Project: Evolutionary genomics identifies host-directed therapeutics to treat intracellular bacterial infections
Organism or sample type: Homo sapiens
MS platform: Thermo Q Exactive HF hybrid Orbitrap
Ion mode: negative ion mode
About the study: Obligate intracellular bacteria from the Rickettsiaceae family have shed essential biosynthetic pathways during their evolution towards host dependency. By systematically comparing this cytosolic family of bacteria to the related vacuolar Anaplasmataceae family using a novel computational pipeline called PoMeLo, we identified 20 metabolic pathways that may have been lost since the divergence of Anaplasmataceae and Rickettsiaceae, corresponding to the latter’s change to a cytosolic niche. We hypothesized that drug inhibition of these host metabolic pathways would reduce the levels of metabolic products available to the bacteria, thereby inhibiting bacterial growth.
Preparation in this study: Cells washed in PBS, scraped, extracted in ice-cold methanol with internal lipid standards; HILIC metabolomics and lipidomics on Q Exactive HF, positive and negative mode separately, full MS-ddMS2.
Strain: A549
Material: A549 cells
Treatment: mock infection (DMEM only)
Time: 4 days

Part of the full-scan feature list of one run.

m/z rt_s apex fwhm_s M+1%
1006.8666 728 4.5e5 3 73
1015.8260 728 2.6e5 8 -
1283.9372 728 1.8e5 9 -
233.1545 728 5.6e5 48 -
1084.9124 728 5.6e5 4 72
533.4224 728 2.4e5 27 -
298.2469 728 1.8e5 18 -
1222.9125 729 4.1e5 13 -
1110.9285 729 4.0e5 3 78
311.2957 729 3.8e5 38 -
516.4064 729 3.3e5 32 40
301.7887 729 3.1e5 10 -
441.2530 729 3.0e5 38 -
1145.9262 729 2.6e5 8 -
1059.8317 729 6.0e5 17 88
245.8947 729 3.2e5 3 -
1136.9472 729 2.5e5 2 64
1120.8839 729 2.3e5 19 -
1188.9748 729 1.7e5 4 -
637.5056 730 2.1e5 13 -
623.4888 730 1.7e5 18 -
1072.9130 730 1.7e5 4 -
1223.9157 730 3.8e5 15 -
1262.0100 730 2.9e5 3 118
780.5669 730 2.4e5 6 -
1191.9271 730 2.4e5 13 -
394.2882 730 2.3e5 14 -
1047.9024 730 1.9e5 2 -
425.2582 730 1.9e5 35 -
621.4749 731 5.3e5 31 -
1092.9189 731 2.7e5 3 66
596.5464 731 2.3e5 28 -
586.3280 731 2.2e5 11 -
337.3114 731 2.0e5 5 -
425.3641 731 2.0e5 41 -
1163.8965 731 1.8e5 12 -
1013.8219 731 5.3e5 13 83
397.3324 731 2.6e5 38 -
532.4729 731 1.8e5 25 -
310.2026 731 9.9e5 46 20
